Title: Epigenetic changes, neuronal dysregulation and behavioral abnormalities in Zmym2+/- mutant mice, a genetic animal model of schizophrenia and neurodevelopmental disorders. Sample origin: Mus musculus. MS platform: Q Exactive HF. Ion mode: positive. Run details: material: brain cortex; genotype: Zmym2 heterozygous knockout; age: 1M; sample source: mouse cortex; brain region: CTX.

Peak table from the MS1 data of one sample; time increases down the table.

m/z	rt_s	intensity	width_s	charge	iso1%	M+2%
223.119	606	3.3e5	5	1	10	-
170.093	606	6.8e5	4	1	9	-
188.176	607	2.0e6	6	1	9	-
74.097	607	1.1e6	4	-	-	-
157.080	607	3.9e5	5	1	11	-
279.085	607	2.8e5	5	1	12	-
147.113	607	4.3e5	8	-	-	-
148.061	607	3.6e5	3	-	-	-
175.119	607	1.4e6	6	-	-	-
132.077	608	2.2e6	3	-	-	-
167.013	608	1.2e6	8	-	-	-
118.065	608	2.3e5	4	-	-	-
100.076	609	2.0e6	2	-	-	-
156.077	609	2.7e6	2	-	-	-
104.107	610	4.0e5	1	-	-	-
170.093	610	4.6e5	3	-	-	-
100.076	610	2.1e6	2	-	-	-
118.087	610	1.2e6	5	-	-	-
124.087	610	1.0e6	3	-	-	-
148.061	610	3.8e5	4	-	-	-
74.097	610	1.1e6	1	-	-	-
100.076	612	2.0e6	2	-	-	-
143.997	612	2.3e5	1	-	-	-
104.107	612	3.8e5	7	-	-	-
74.097	613	1.2e6	4	-	-	-
241.155	613	2.9e6	6	-	-	-
125.987	614	1.8e6	7	-	-	-
158.027	614	4.3e5	9	-	-	-
162.113	614	4.1e5	2	-	-	-
148.061	614	3.5e5	2	-	-	-
143.997	614	2.5e5	2	-	-	-
144.102	614	1.0e6	2	-	-	-
242.158	614	3.9e5	40	-	-	-
125.071	614	2.4e5	9	-	-	-
124.087	615	9.9e5	4	-	-	-
196.170	615	9.3e5	19	-	-	-
132.077	615	1.3e6	3	-	-	-
162.132	615	7.7e5	3	-	-	-
146.165	615	4.7e5	24	-	-	-
72.081	615	2.9e5	8	1	5	-
144.982	615	2.6e5	13	-	-	-
118.087	615	1.1e6	1	-	-	-
144.102	615	1.3e6	2	-	-	-
148.060	615	3.8e5	9	-	-	-
132.102	615	2.3e5	10	-	-	-
100.076	616	2.1e6	4	-	-	-
125.987	617	1.7e6	2	-	-	-
144.102	617	1.2e6	3	1	7	-
124.087	617	9.5e5	2	-	-	-
114.066	617	4.6e5	5	-	-	-
162.113	618	3.5e5	2	-	-	-
144.982	618	2.6e5	4	-	-	-
104.107	618	3.4e5	9	-	-	-
167.013	619	1.0e6	3	-	-	-
118.065	619	2.3e5	2	-	-	-
125.071	619	2.3e5	2	-	-	-
74.096	619	1.1e6	4	-	-	-
124.087	619	9.8e5	2	-	-	-
162.113	620	3.3e5	5	-	-	-
144.982	620	2.6e5	3	-	-	-
241.155	620	2.6e6	5	-	-	-
118.086	620	1.1e6	5	-	-	-
146.165	620	5.7e5	5	-	-	-
142.027	620	4.8e5	18	-	-	-
118.065	620	2.3e5	1	-	-	-
216.085	621	4.5e5	92	-	-	-
241.155	622	2.5e6	4	-	-	-
167.013	622	1.0e6	3	-	-	-
124.087	622	9.4e5	3	-	-	-
114.066	622	4.3e5	3	-	-	-
118.065	622	2.5e5	6	-	-	-
100.076	622	2.0e6	2	-	-	-
146.165	622	5.7e5	3	-	-	-
161.129	624	2.3e6	4	-	-	-
100.076	624	1.9e6	1	-	-	-
100.076	624	2.0e6	3	-	-	-
125.987	624	1.6e6	6	-	-	-
247.167	624	1.6e6	1	-	-	-
132.077	624	1.1e6	4	-	-	-
231.170	625	3.5e6	6	1	13	1
144.982	625	2.6e5	6	-	-	-
148.061	626	3.5e5	4	-	-	-
247.167	626	1.6e6	3	-	-	-
167.013	626	1.0e6	3	-	-	-
124.087	626	9.4e5	5	-	-	-
399.144	626	8.6e5	9	-	-	-
146.165	626	5.9e5	2	-	-	-
146.165	627	5.8e5	1	-	-	-
241.155	628	2.5e6	5	-	-	-
161.129	628	1.6e6	3	-	-	-
104.071	628	3.4e5	9	-	-	-
162.113	628	2.9e5	4	-	-	-
118.087	628	1.1e6	2	-	-	-
132.077	628	1.1e6	2	-	-	-
100.076	629	1.9e6	1	-	-	-
74.097	629	1.1e6	4	-	-	-
104.107	629	2.7e5	5	-	-	-
148.061	629	3.3e5	3	-	-	-
100.076	630	2.1e6	3	-	-	-
247.166	630	1.7e6	4	-	-	-
